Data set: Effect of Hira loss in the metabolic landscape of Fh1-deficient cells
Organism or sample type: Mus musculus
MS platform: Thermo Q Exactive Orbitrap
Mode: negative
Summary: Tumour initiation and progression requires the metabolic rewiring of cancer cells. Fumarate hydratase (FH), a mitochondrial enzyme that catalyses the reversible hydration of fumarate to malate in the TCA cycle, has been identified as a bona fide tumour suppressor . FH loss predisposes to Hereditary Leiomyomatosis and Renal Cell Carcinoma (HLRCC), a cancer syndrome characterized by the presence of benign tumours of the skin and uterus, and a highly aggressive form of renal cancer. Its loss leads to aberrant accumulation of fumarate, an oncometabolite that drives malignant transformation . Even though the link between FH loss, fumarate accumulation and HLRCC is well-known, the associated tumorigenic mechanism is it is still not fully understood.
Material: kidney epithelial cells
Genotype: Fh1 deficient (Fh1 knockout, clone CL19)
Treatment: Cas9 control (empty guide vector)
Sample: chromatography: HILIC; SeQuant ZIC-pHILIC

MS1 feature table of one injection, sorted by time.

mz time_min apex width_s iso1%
187.098 2.59 1.2e5 9 -
95.025 2.59 1.2e5 12 -
259.083 2.59 1.2e5 26 -
186.078 2.59 1.2e5 23 -
91.030 2.59 1.1e5 17 -
153.056 2.59 1.1e5 6 -
176.818 2.59 1.1e5 52 -
145.087 2.59 1.1e5 22 -
236.093 2.61 9.7e5 6 -
153.072 2.61 9.1e5 5 -
448.366 2.61 8.9e5 3 -
173.046 2.61 8.8e5 71 6
140.072 2.61 8.6e5 5 -
599.322 2.61 8.1e5 5 -
211.062 2.61 7.7e5 5 -
181.062 2.61 7.7e5 3 -
188.093 2.61 7.1e5 3 -
243.088 2.61 6.6e5 5 -
170.082 2.61 6.6e5 6 -
185.046 2.61 6.5e5 15 -
99.056 2.61 5.7e5 5 -
117.056 2.61 5.1e5 7 -
143.072 2.61 5.1e5 6 -
107.036 2.61 4.4e5 7 -
157.087 2.61 4.0e5 6 -
201.077 2.61 3.9e5 8 -
187.109 2.61 3.8e5 5 -
215.093 2.61 3.7e5 5 -
564.138 2.61 3.5e5 3 -
158.083 2.61 3.4e5 5 -
127.040 2.61 3.2e5 6 -
123.057 2.61 3.0e5 6 -
203.057 2.61 1.9e5 14 -
231.088 2.61 1.5e5 5 -
344.151 2.61 1.5e5 6 -
99.045 2.61 1.5e5 29 -
148.052 2.61 1.5e5 6 -
252.088 2.61 1.4e5 23 -
114.020 2.61 1.3e5 130 -
82.030 2.61 1.3e5 14 -
